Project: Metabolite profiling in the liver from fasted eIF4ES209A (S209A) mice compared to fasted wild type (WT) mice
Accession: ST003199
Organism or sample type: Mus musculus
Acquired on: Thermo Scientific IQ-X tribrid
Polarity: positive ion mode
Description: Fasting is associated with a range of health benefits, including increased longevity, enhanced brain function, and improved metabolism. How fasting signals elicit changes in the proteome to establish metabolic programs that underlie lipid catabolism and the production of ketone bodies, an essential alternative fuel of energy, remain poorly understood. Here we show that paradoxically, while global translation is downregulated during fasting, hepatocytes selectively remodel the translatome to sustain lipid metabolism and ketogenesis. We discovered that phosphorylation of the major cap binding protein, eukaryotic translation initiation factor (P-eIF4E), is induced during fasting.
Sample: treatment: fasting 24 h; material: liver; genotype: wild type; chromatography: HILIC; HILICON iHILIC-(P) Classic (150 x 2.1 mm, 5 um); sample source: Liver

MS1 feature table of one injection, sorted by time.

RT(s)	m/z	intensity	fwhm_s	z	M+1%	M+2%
342	104.064	5.0e4	12	-	-	-
342	210.043	5.0e4	14	-	-	-
342	185.165	3.4e4	17	-	-	-
342	559.158	2.4e4	20	-	-	-
343	240.096	3.6e5	8	-	-	-
343	256.070	1.8e5	8	-	-	-
343	147.076	1.8e5	11	-	-	-
343	246.091	1.6e5	9	1	17	-
343	429.202	1.3e5	8	-	-	-
343	414.191	9.0e4	12	-	-	-
343	275.160	8.8e4	8	-	-	-
343	400.245	8.3e4	56	-	-	-
343	247.147	8.2e4	8	-	-	-
343	166.107	7.3e4	9	-	-	-
343	207.098	7.1e4	11	-	-	-
343	351.160	6.6e4	9	-	-	-
343	176.083	5.8e4	8	-	-	-
343	236.149	5.5e4	9	-	-	-
343	141.066	5.3e4	15	-	-	-
343	431.250	4.1e4	9	-	-	-
343	276.108	4.1e4	11	-	-	-
343	197.092	3.2e4	8	-	-	-
343	117.066	3.2e4	36	-	-	-
343	243.098	3.1e4	6	-	-	-
343	219.111	3.0e4	8	-	-	-
343	323.197	3.0e4	28	-	-	-
345	245.077	6.8e4	6	-	-	-
345	188.092	6.8e4	9	-	-	-
345	238.075	5.6e4	8	-	-	-
345	244.118	4.4e4	15	-	-	-
345	455.217	4.0e4	14	-	-	-
345	104.081	3.8e4	9	-	-	-
346	152.057	4.0e5	9	-	-	-
346	302.160	3.6e5	20	1	15	-
346	232.111	2.7e5	8	-	-	-
346	130.050	1.0e5	14	-	-	-
346	323.145	7.7e4	9	-	-	-
346	228.054	6.8e4	14	-	-	-
346	192.087	6.1e4	9	-	-	-
346	382.227	5.2e4	12	-	-	-
